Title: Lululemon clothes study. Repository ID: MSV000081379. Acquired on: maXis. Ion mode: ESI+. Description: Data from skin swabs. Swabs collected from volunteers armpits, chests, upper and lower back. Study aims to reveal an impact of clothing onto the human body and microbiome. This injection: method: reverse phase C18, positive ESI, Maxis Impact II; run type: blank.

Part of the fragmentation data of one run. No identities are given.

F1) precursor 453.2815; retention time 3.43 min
peak_mz 105.0359; height 0.13
peak_mz 123.0764; height 0.13
peak_mz 161.1307; height 0.10
peak_mz 165.1700; height 0.13
peak_mz 167.1080; height 0.12
peak_mz 176.0415; height 0.11
peak_mz 180.0754; height 0.11
peak_mz 184.0739; height 0.11
peak_mz 223.1276; height 0.11
peak_mz 245.1450; height 0.11
peak_mz 267.1617; height 0.19
peak_mz 285.1492; height 0.11
peak_mz 344.2737; height 0.15
peak_mz 368.1450; height 0.12
peak_mz 381.1928; height 0.11
peak_mz 393.2190; height 0.12
peak_mz 411.2147; height 0.12
peak_mz 417.2241; height 0.13
peak_mz 451.2307; height 0.23
peak_mz 451.2370; height 0.24
peak_mz 451.2664; height 0.50
peak_mz 453.2819; height 1.00

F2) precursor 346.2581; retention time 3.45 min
peak_mz 95.0904; height 0.37
peak_mz 125.0653; height 0.43
peak_mz 126.0904; height 0.41
peak_mz 143.1051; height 0.43
peak_mz 153.0919; height 0.55
peak_mz 159.0770; height 0.42
peak_mz 165.1264; height 0.63
peak_mz 169.0831; height 0.46
peak_mz 179.1465; height 0.44
peak_mz 207.1367; height 0.43
peak_mz 222.1219; height 0.38
peak_mz 227.1662; height 0.46
peak_mz 275.1597; height 0.53
peak_mz 275.2019; height 0.43
peak_mz 283.1651; height 0.41
peak_mz 285.1592; height 0.37
peak_mz 293.2097; height 0.94
peak_mz 311.1897; height 0.85
peak_mz 311.2209; height 1.00
peak_mz 313.2009; height 0.40
peak_mz 344.1790; height 0.43
peak_mz 346.2570; height 0.71

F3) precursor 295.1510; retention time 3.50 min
peak_mz 95.0941; height 0.13
peak_mz 100.0470; height 0.16
peak_mz 109.0624; height 0.17
peak_mz 117.0583; height 0.16
peak_mz 125.1060; height 0.16
peak_mz 127.1075; height 0.14
peak_mz 129.0751; height 0.14
peak_mz 134.1053; height 0.15
peak_mz 145.0963; height 0.14
peak_mz 147.1195; height 0.17
peak_mz 161.1000; height 0.15
peak_mz 165.0903; height 0.16
peak_mz 166.1360; height 0.14
peak_mz 170.1177; height 0.15
peak_mz 183.0994; height 0.18
peak_mz 209.1159; height 0.14
peak_mz 211.0788; height 0.14
peak_mz 251.1621; height 0.14
peak_mz 275.2022; height 0.16
peak_mz 278.1490; height 0.19
peak_mz 293.2050; height 0.14
peak_mz 295.1529; height 1.00

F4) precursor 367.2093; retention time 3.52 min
peak_mz 127.1121; height 0.16
peak_mz 129.0579; height 0.15
peak_mz 133.1041; height 0.22
peak_mz 138.0616; height 0.15
peak_mz 150.0995; height 0.18
peak_mz 159.0843; height 0.17
peak_mz 160.0906; height 0.15
peak_mz 164.0557; height 0.17
peak_mz 167.1052; height 0.50
peak_mz 179.0744; height 0.18
peak_mz 217.0547; height 0.18
peak_mz 237.1207; height 0.15
peak_mz 252.1732; height 0.17
peak_mz 268.1713; height 0.17
peak_mz 281.0909; height 0.20
peak_mz 307.1400; height 0.15
peak_mz 314.1952; height 0.19
peak_mz 349.1701; height 0.28
peak_mz 349.2049; height 0.17
peak_mz 357.1075; height 0.17
peak_mz 365.1914; height 0.52
peak_mz 367.2084; height 1.00

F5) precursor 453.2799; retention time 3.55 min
peak_mz 143.1097; height 0.10
peak_mz 204.1066; height 0.09
peak_mz 209.1379; height 0.16
peak_mz 214.1481; height 0.09
peak_mz 215.1460; height 0.09
peak_mz 227.1418; height 0.11
peak_mz 230.0746; height 0.10
peak_mz 235.0980; height 0.09
peak_mz 235.1272; height 0.11
peak_mz 245.1346; height 0.09
peak_mz 249.1535; height 0.09
peak_mz 267.1580; height 0.10
peak_mz 284.1114; height 0.10
peak_mz 333.1644; height 0.10
peak_mz 365.1319; height 0.11
peak_mz 420.3015; height 0.10
peak_mz 433.1919; height 0.09
peak_mz 433.2632; height 0.10
peak_mz 436.2889; height 0.15
peak_mz 451.1908; height 0.15
peak_mz 451.2661; height 0.47
peak_mz 453.2803; height 1.00

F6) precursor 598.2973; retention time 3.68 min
peak_mz 120.1162; height 0.03
peak_mz 121.0325; height 0.03
peak_mz 121.1004; height 0.03
peak_mz 129.0347; height 0.03
peak_mz 164.0850; height 0.03
peak_mz 181.0832; height 0.04
peak_mz 184.0741; height 1.00
peak_mz 185.0749; height 0.10
peak_mz 186.0766; height 0.04
peak_mz 189.1055; height 0.02
peak_mz 190.1759; height 0.02
peak_mz 202.1316; height 0.03
peak_mz 211.1023; height 0.03
peak_mz 218.1057; height 0.03
peak_mz 253.1454; height 0.02
peak_mz 308.1744; height 0.03
peak_mz 329.1424; height 0.03
peak_mz 335.0542; height 0.03
peak_mz 373.1963; height 0.02
peak_mz 579.3477; height 0.03
peak_mz 595.3239; height 0.03
peak_mz 598.2959; height 0.50

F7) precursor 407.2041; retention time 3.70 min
peak_mz 93.0681; height 0.12
peak_mz 107.0869; height 0.12
peak_mz 109.0432; height 0.15
peak_mz 149.0951; height 0.22
peak_mz 171.0988; height 0.14
peak_mz 183.1026; height 0.13
peak_mz 191.1329; height 0.13
peak_mz 225.1449; height 0.14
peak_mz 233.1149; height 0.16
peak_mz 233.1636; height 0.13
peak_mz 238.1527; height 0.14
peak_mz 239.1279; height 0.15
peak_mz 239.1526; height 0.13
peak_mz 251.1290; height 0.20
peak_mz 258.1126; height 0.19
peak_mz 299.1279; height 0.20
peak_mz 303.1298; height 0.13
peak_mz 373.2437; height 0.16
peak_mz 389.1777; height 0.13
peak_mz 394.2942; height 0.12
peak_mz 405.2271; height 0.17
peak_mz 407.2060; height 1.00

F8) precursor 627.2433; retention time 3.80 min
peak_mz 91.0559; height 0.12
peak_mz 93.0339; height 0.12
peak_mz 133.1087; height 0.08
peak_mz 151.0611; height 0.09
peak_mz 167.0696; height 0.20
peak_mz 177.0546; height 0.12
peak_mz 181.0499; height 0.25
peak_mz 181.0880; height 0.11
peak_mz 191.0717; height 0.18
peak_mz 208.0806; height 0.10
peak_mz 209.0803; height 1.00
peak_mz 210.0807; height 0.09
peak_mz 263.0952; height 0.09
peak_mz 342.1777; height 0.09
peak_mz 357.1309; height 0.11
peak_mz 370.9661; height 0.09
peak_mz 390.2703; height 0.09
peak_mz 406.0854; height 0.09
peak_mz 417.1531; height 0.27
peak_mz 418.1521; height 0.12
peak_mz 433.7667; height 0.08
peak_mz 552.6907; height 0.09

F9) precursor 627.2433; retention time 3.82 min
peak_mz 128.8761; height 0.31
peak_mz 145.0434; height 0.32
peak_mz 163.0725; height 0.46
peak_mz 163.1106; height 0.30
peak_mz 177.0553; height 0.47
peak_mz 181.0453; height 0.24
peak_mz 191.0470; height 0.28
peak_mz 191.0710; height 0.56
peak_mz 193.0700; height 0.25
peak_mz 209.0819; height 1.00
peak_mz 209.1158; height 0.44
peak_mz 234.0882; height 0.32
peak_mz 269.0752; height 0.27
peak_mz 333.2005; height 0.33
peak_mz 340.1248; height 0.34
peak_mz 351.1801; height 0.29
peak_mz 393.1886; height 0.28
peak_mz 417.1534; height 0.38
peak_mz 444.1217; height 0.28
peak_mz 475.1959; height 0.39
peak_mz 540.6398; height 0.27
peak_mz 625.3181; height 0.33

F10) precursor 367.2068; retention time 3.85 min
peak_mz 109.0672; height 0.29
peak_mz 119.0860; height 0.23
peak_mz 121.0653; height 0.76
peak_mz 125.0594; height 0.32
peak_mz 127.1122; height 0.29
peak_mz 169.0883; height 0.25
peak_mz 177.1250; height 0.42
peak_mz 181.1271; height 0.29
peak_mz 189.0816; height 0.26
peak_mz 249.1592; height 0.26
peak_mz 255.1536; height 0.29
peak_mz 263.0791; height 0.28
peak_mz 267.1566; height 0.26
peak_mz 282.1372; height 0.24
peak_mz 315.2130; height 0.23
peak_mz 316.1613; height 0.23
peak_mz 317.1890; height 0.26
peak_mz 319.0822; height 0.26
peak_mz 349.2028; height 0.29
peak_mz 351.2122; height 0.25
peak_mz 365.1983; height 0.91
peak_mz 367.2064; height 1.00

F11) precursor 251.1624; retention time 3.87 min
peak_mz 99.1211; height 0.09
peak_mz 107.0848; height 0.10
peak_mz 111.0784; height 0.12
peak_mz 125.0974; height 0.08
peak_mz 149.0623; height 0.13
peak_mz 157.0990; height 0.15
peak_mz 157.1265; height 0.09
peak_mz 161.0549; height 0.12
peak_mz 165.0601; height 0.07
peak_mz 177.1266; height 0.09
peak_mz 192.0977; height 0.09
peak_mz 193.1203; height 0.21
peak_mz 224.0764; height 0.13
peak_mz 233.0814; height 0.09
peak_mz 233.1514; height 0.04
peak_mz 235.1327; height 0.12
peak_mz 235.1748; height 0.11
peak_mz 237.0384; height 0.11
peak_mz 251.1607; height 1.00

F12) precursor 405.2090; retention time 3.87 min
peak_mz 175.0987; height 0.44
peak_mz 178.1618; height 0.24
peak_mz 179.0694; height 0.41
peak_mz 183.1035; height 0.34
peak_mz 199.1007; height 0.46
peak_mz 213.1103; height 1.00
peak_mz 217.1083; height 0.62
peak_mz 217.1453; height 0.36
peak_mz 227.1277; height 0.33
peak_mz 231.1230; height 0.68
peak_mz 243.1194; height 0.53
peak_mz 274.1104; height 0.25
peak_mz 287.0863; height 0.25
peak_mz 342.2004; height 0.31
peak_mz 347.2103; height 0.24
peak_mz 367.1638; height 0.26
peak_mz 369.1960; height 0.31
peak_mz 385.2139; height 0.79
peak_mz 387.1991; height 0.84
peak_mz 388.2056; height 0.46
peak_mz 396.6941; height 0.25
peak_mz 397.1623; height 0.29

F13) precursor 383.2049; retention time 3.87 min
peak_mz 99.0445; height 0.56
peak_mz 123.0433; height 0.29
peak_mz 127.0787; height 0.30
peak_mz 131.0833; height 0.30
peak_mz 153.1775; height 0.39
peak_mz 175.0313; height 0.32
peak_mz 183.1053; height 0.41
peak_mz 199.1107; height 0.33
peak_mz 207.1083; height 0.31
peak_mz 219.1422; height 0.32
peak_mz 225.1090; height 0.33
peak_mz 227.1281; height 0.30
peak_mz 235.0845; height 0.32
peak_mz 251.1691; height 0.52
peak_mz 268.1914; height 0.51
peak_mz 283.1520; height 0.35
peak_mz 351.2408; height 0.32
peak_mz 355.1172; height 0.32
peak_mz 363.2363; height 0.38
peak_mz 381.1905; height 1.00
peak_mz 381.2289; height 0.58
peak_mz 383.2059; height 0.57

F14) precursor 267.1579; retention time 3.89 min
peak_mz 93.0699; height 0.21
peak_mz 99.0456; height 0.25
peak_mz 111.0506; height 0.21
peak_mz 128.0794; height 0.28
peak_mz 131.0854; height 0.28
peak_mz 145.1012; height 0.21
peak_mz 149.0644; height 0.24
peak_mz 163.0778; height 0.22
peak_mz 167.1052; height 0.23
peak_mz 175.1309; height 0.22
peak_mz 181.0841; height 0.26
peak_mz 183.0780; height 0.20
peak_mz 183.1427; height 0.21
peak_mz 185.0883; height 0.23
peak_mz 185.1262; height 0.27
peak_mz 197.0782; height 0.20
peak_mz 231.1453; height 0.35
peak_mz 249.0585; height 0.22
peak_mz 249.1297; height 0.28
peak_mz 250.1569; height 0.24
peak_mz 251.0771; height 0.22
peak_mz 267.1551; height 1.00

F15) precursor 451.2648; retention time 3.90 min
peak_mz 115.0460; height 0.16
peak_mz 125.0638; height 0.18
peak_mz 176.9064; height 0.15
peak_mz 180.1393; height 0.14
peak_mz 184.0764; height 0.14
peak_mz 213.1149; height 0.13
peak_mz 219.1429; height 0.13
peak_mz 227.1176; height 0.13
peak_mz 251.1583; height 0.24
peak_mz 255.2184; height 0.15
peak_mz 256.1514; height 0.15
peak_mz 285.1119; height 0.16
peak_mz 289.1749; height 0.15
peak_mz 355.0762; height 0.17
peak_mz 357.1469; height 0.14
peak_mz 377.1749; height 0.23
peak_mz 431.2238; height 0.36
peak_mz 432.2319; height 0.23
peak_mz 433.2466; height 0.14
peak_mz 435.2751; height 0.24
peak_mz 449.2520; height 0.65
peak_mz 451.2687; height 1.00

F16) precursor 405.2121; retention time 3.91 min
peak_mz 123.0795; height 0.76
peak_mz 141.0894; height 0.48
peak_mz 151.0761; height 0.39
peak_mz 167.0716; height 0.33
peak_mz 177.1500; height 0.33
peak_mz 199.1035; height 0.50
peak_mz 203.0722; height 0.40
peak_mz 203.1256; height 0.36
peak_mz 217.1102; height 0.42
peak_mz 217.1427; height 0.39
peak_mz 218.1464; height 0.29
peak_mz 227.1315; height 0.86
peak_mz 243.1200; height 0.43
peak_mz 244.1297; height 0.31
peak_mz 245.1340; height 0.53
peak_mz 269.1340; height 0.41
peak_mz 279.2008; height 0.29
peak_mz 369.2290; height 0.32
peak_mz 373.2129; height 0.43
peak_mz 385.2250; height 0.41
peak_mz 386.1890; height 0.29
peak_mz 387.1982; height 1.00

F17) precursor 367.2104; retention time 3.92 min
peak_mz 127.1097; height 0.32
peak_mz 143.1096; height 0.23
peak_mz 162.1000; height 0.17
peak_mz 167.1077; height 0.18
peak_mz 183.0994; height 0.27
peak_mz 187.1338; height 0.17
peak_mz 193.1309; height 0.20
peak_mz 194.0703; height 0.21
peak_mz 203.1063; height 0.17
peak_mz 227.1268; height 0.17
peak_mz 233.1903; height 0.18
peak_mz 248.0849; height 0.18
peak_mz 249.1462; height 0.20
peak_mz 267.1556; height 0.21
peak_mz 329.2007; height 0.27
peak_mz 349.1678; height 0.18
peak_mz 349.2033; height 0.18
peak_mz 349.2571; height 0.19
peak_mz 351.2187; height 0.37
peak_mz 365.1906; height 0.19
peak_mz 365.2063; height 0.17
peak_mz 367.2088; height 1.00

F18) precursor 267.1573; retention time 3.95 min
peak_mz 93.0676; height 0.26
peak_mz 99.0753; height 0.21
peak_mz 100.0470; height 0.23
peak_mz 117.0928; height 0.23
peak_mz 125.0615; height 0.28
peak_mz 139.1108; height 0.30
peak_mz 140.9808; height 0.22
peak_mz 141.0896; height 0.34
peak_mz 175.1098; height 0.27
peak_mz 178.0525; height 0.23
peak_mz 183.1103; height 0.24
peak_mz 191.0995; height 0.25
peak_mz 205.1408; height 0.22
peak_mz 206.0831; height 0.28
peak_mz 209.1171; height 0.24
peak_mz 229.0157; height 0.23
peak_mz 231.1725; height 0.30
peak_mz 245.0674; height 0.23
peak_mz 248.0900; height 0.28
peak_mz 249.1967; height 0.36
peak_mz 263.0724; height 0.29
peak_mz 267.1552; height 1.00

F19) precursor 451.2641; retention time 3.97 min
peak_mz 89.0641; height 0.12
peak_mz 176.1261; height 0.10
peak_mz 184.0822; height 0.10
peak_mz 191.1045; height 0.16
peak_mz 217.1430; height 0.10
peak_mz 223.1322; height 0.18
peak_mz 245.1325; height 0.14
peak_mz 251.1259; height 0.11
peak_mz 279.0541; height 0.10
peak_mz 285.1693; height 0.10
peak_mz 289.1548; height 0.12
peak_mz 295.1514; height 0.10
peak_mz 303.1260; height 0.11
peak_mz 333.2085; height 0.11
peak_mz 334.1798; height 0.11
peak_mz 355.1178; height 0.10
peak_mz 433.1659; height 0.10
peak_mz 433.2156; height 0.14
peak_mz 433.2519; height 0.22
peak_mz 435.2711; height 0.16
peak_mz 449.2491; height 0.41
peak_mz 451.2678; height 1.00

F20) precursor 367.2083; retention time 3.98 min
peak_mz 83.0516; height 0.10
peak_mz 95.0399; height 0.11
peak_mz 97.0658; height 0.11
peak_mz 107.0496; height 0.12
peak_mz 107.0862; height 0.15
peak_mz 115.0674; height 0.11
peak_mz 161.0724; height 0.15
peak_mz 173.1180; height 0.13
peak_mz 195.1178; height 0.13
peak_mz 267.1126; height 0.13
peak_mz 271.0949; height 0.10
peak_mz 277.2247; height 0.17
peak_mz 297.1365; height 0.10
peak_mz 307.2065; height 0.11
peak_mz 330.0965; height 0.12
peak_mz 330.1364; height 0.10
peak_mz 330.1906; height 0.13
peak_mz 349.1964; height 0.20
peak_mz 351.2669; height 0.18
peak_mz 365.1922; height 0.15
peak_mz 365.2271; height 0.15
peak_mz 367.2101; height 1.00

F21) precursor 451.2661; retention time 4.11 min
peak_mz 99.0435; height 0.08
peak_mz 107.0907; height 0.08
peak_mz 113.0679; height 0.07
peak_mz 117.0905; height 0.08
peak_mz 147.1136; height 0.07
peak_mz 149.0886; height 0.08
peak_mz 184.1680; height 0.08
peak_mz 228.1330; height 0.09
peak_mz 234.1217; height 0.08
peak_mz 242.1144; height 0.10
peak_mz 247.1259; height 0.07
peak_mz 251.1167; height 0.09
peak_mz 258.1150; height 0.08
peak_mz 261.1041; height 0.08
peak_mz 275.1525; height 0.08
peak_mz 279.0809; height 0.08
peak_mz 291.1613; height 0.09
peak_mz 298.1600; height 0.08
peak_mz 335.1833; height 0.08
peak_mz 433.2592; height 0.15
peak_mz 449.2520; height 0.23
peak_mz 451.2661; height 1.00

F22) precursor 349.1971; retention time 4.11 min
peak_mz 101.0574; height 0.14
peak_mz 114.0931; height 0.11
peak_mz 125.1015; height 0.13
peak_mz 131.0852; height 0.11
peak_mz 177.1129; height 0.11
peak_mz 179.0849; height 0.12
peak_mz 205.0892; height 0.22
peak_mz 208.1062; height 0.11
peak_mz 209.1100; height 0.12
peak_mz 211.1461; height 0.13
peak_mz 227.0397; height 0.14
peak_mz 234.1034; height 0.12
peak_mz 240.0921; height 0.17
peak_mz 242.8711; height 0.15
peak_mz 263.0741; height 0.17
peak_mz 294.2322; height 0.17
peak_mz 301.0963; height 0.12
peak_mz 312.1826; height 0.14
peak_mz 317.6852; height 0.14
peak_mz 331.1716; height 0.12
peak_mz 340.6796; height 0.18
peak_mz 349.2015; height 1.00

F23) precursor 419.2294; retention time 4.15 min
peak_mz 97.1016; height 0.43
peak_mz 113.0636; height 0.41
peak_mz 174.1488; height 0.34
peak_mz 195.1033; height 0.37
peak_mz 196.0670; height 0.39
peak_mz 207.1074; height 0.34
peak_mz 214.0952; height 0.37
peak_mz 217.1410; height 0.86
peak_mz 231.0963; height 0.33
peak_mz 232.1237; height 0.37
peak_mz 245.1375; height 0.60
peak_mz 246.1436; height 0.42
peak_mz 249.0421; height 0.43
peak_mz 315.0847; height 0.35
peak_mz 363.2499; height 0.55
peak_mz 369.2310; height 0.34
peak_mz 383.2087; height 0.64
peak_mz 384.2059; height 0.36
peak_mz 387.2352; height 0.94
peak_mz 401.1541; height 0.44
peak_mz 401.2170; height 1.00
peak_mz 417.1521; height 0.43

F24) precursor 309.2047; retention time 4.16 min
peak_mz 99.0434; height 0.28
peak_mz 135.1125; height 0.37
peak_mz 136.0818; height 0.28
peak_mz 139.0749; height 0.31
peak_mz 145.0600; height 0.28
peak_mz 151.1115; height 0.28
peak_mz 163.0799; height 0.32
peak_mz 167.1062; height 0.30
peak_mz 171.1136; height 0.26
peak_mz 175.1226; height 0.25
peak_mz 177.0914; height 0.33
peak_mz 193.1610; height 0.25
peak_mz 215.1543; height 0.32
peak_mz 233.1504; height 0.25
peak_mz 273.1827; height 0.65
peak_mz 275.1653; height 0.25
peak_mz 289.1505; height 0.26
peak_mz 291.1963; height 0.48
peak_mz 293.2147; height 0.73
peak_mz 293.8015; height 0.27
peak_mz 307.1928; height 0.30
peak_mz 309.2012; height 1.00

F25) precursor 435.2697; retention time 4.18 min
peak_mz 158.1011; height 0.07
peak_mz 159.0792; height 0.08
peak_mz 163.0776; height 0.06
peak_mz 163.1127; height 0.07
peak_mz 164.0786; height 0.07
peak_mz 169.0466; height 0.06
peak_mz 183.1111; height 0.08
peak_mz 193.0866; height 0.08
peak_mz 221.0513; height 0.06
peak_mz 223.1437; height 0.07
peak_mz 228.1513; height 0.06
peak_mz 268.1548; height 0.12
peak_mz 288.2542; height 0.09
peak_mz 291.2002; height 0.06
peak_mz 319.1512; height 0.11
peak_mz 381.2465; height 0.07
peak_mz 399.2639; height 0.06
peak_mz 417.2236; height 0.10
peak_mz 417.2550; height 0.10
peak_mz 418.2624; height 0.07
peak_mz 433.2554; height 0.23
peak_mz 435.2712; height 1.00

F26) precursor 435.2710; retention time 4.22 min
peak_mz 137.1319; height 0.05
peak_mz 149.0596; height 0.05
peak_mz 161.0470; height 0.05
peak_mz 165.0905; height 0.05
peak_mz 167.0678; height 0.05
peak_mz 177.0521; height 0.06
peak_mz 181.0465; height 0.09
peak_mz 251.0992; height 0.05
peak_mz 256.1163; height 0.06
peak_mz 267.1548; height 0.05
peak_mz 333.2009; height 0.06
peak_mz 335.1485; height 0.05
peak_mz 336.0971; height 0.06
peak_mz 344.2585; height 0.06
peak_mz 347.2145; height 0.07
peak_mz 377.2236; height 0.06
peak_mz 381.1807; height 0.05
peak_mz 417.1557; height 0.05
peak_mz 417.2588; height 0.07
peak_mz 433.2187; height 0.18
peak_mz 433.2546; height 0.13
peak_mz 435.2714; height 1.00

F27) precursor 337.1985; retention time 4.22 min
peak_mz 76.0739; height 0.15
peak_mz 91.0521; height 0.18
peak_mz 93.0679; height 0.17
peak_mz 125.0615; height 0.18
peak_mz 129.0526; height 0.16
peak_mz 139.1048; height 0.13
peak_mz 155.1032; height 0.16
peak_mz 173.1049; height 0.13
peak_mz 177.0468; height 0.14
peak_mz 181.0519; height 0.16
peak_mz 181.1001; height 0.15
peak_mz 184.1223; height 0.16
peak_mz 212.0261; height 0.15
peak_mz 223.1290; height 0.17
peak_mz 261.1444; height 0.18
peak_mz 300.2029; height 0.20
peak_mz 301.2286; height 0.15
peak_mz 304.1945; height 0.16
peak_mz 319.2148; height 0.19
peak_mz 321.2057; height 0.16
peak_mz 335.2153; height 0.13
peak_mz 337.1992; height 1.00

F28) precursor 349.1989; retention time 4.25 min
peak_mz 97.1011; height 0.32
peak_mz 99.0933; height 0.39
peak_mz 101.0616; height 0.36
peak_mz 115.0803; height 0.24
peak_mz 123.0830; height 0.27
peak_mz 147.0823; height 0.25
peak_mz 165.1290; height 0.26
peak_mz 166.0900; height 0.29
peak_mz 170.0608; height 0.27
peak_mz 172.1186; height 0.27
peak_mz 181.1244; height 0.28
peak_mz 186.1194; height 0.31
peak_mz 189.0706; height 0.36
peak_mz 233.1207; height 0.29
peak_mz 242.1210; height 0.32
peak_mz 253.1389; height 0.31
peak_mz 293.2110; height 0.28
peak_mz 295.2188; height 0.25
peak_mz 315.1753; height 0.28
peak_mz 331.2084; height 0.33
peak_mz 347.1842; height 0.50
peak_mz 349.1956; height 1.00

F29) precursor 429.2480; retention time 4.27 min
peak_mz 105.0690; height 0.38
peak_mz 125.0967; height 0.58
peak_mz 127.1088; height 0.35
peak_mz 151.0745; height 0.33
peak_mz 157.1085; height 0.39
peak_mz 171.1035; height 0.35
peak_mz 178.1227; height 0.33
peak_mz 189.1105; height 0.97
peak_mz 217.1386; height 0.43
peak_mz 227.1261; height 0.68
peak_mz 243.1237; height 0.42
peak_mz 245.1385; height 0.86
peak_mz 277.0884; height 0.41
peak_mz 293.2220; height 0.41
peak_mz 307.1153; height 0.37
peak_mz 355.1808; height 0.34
peak_mz 377.2356; height 0.40
peak_mz 393.2287; height 0.34
peak_mz 393.2618; height 0.39
peak_mz 395.2089; height 0.38
peak_mz 397.2228; height 1.00
peak_mz 415.2302; height 0.86

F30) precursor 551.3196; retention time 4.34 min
peak_mz 83.0897; height 0.22
peak_mz 109.1033; height 0.24
peak_mz 119.0838; height 0.22
peak_mz 184.0747; height 0.52
peak_mz 192.0754; height 0.20
peak_mz 213.1091; height 0.20
peak_mz 227.1630; height 0.21
peak_mz 228.1486; height 0.27
peak_mz 249.1339; height 0.21
peak_mz 305.1297; height 0.23
peak_mz 334.1031; height 0.20
peak_mz 335.1852; height 0.36
peak_mz 383.6927; height 0.23
peak_mz 391.2033; height 0.21
peak_mz 435.2333; height 0.36
peak_mz 469.2640; height 0.22
peak_mz 493.3036; height 0.31
peak_mz 548.2956; height 0.34
peak_mz 549.2671; height 0.36
peak_mz 549.3045; height 0.73
peak_mz 549.3815; height 0.49
peak_mz 551.3131; height 1.00
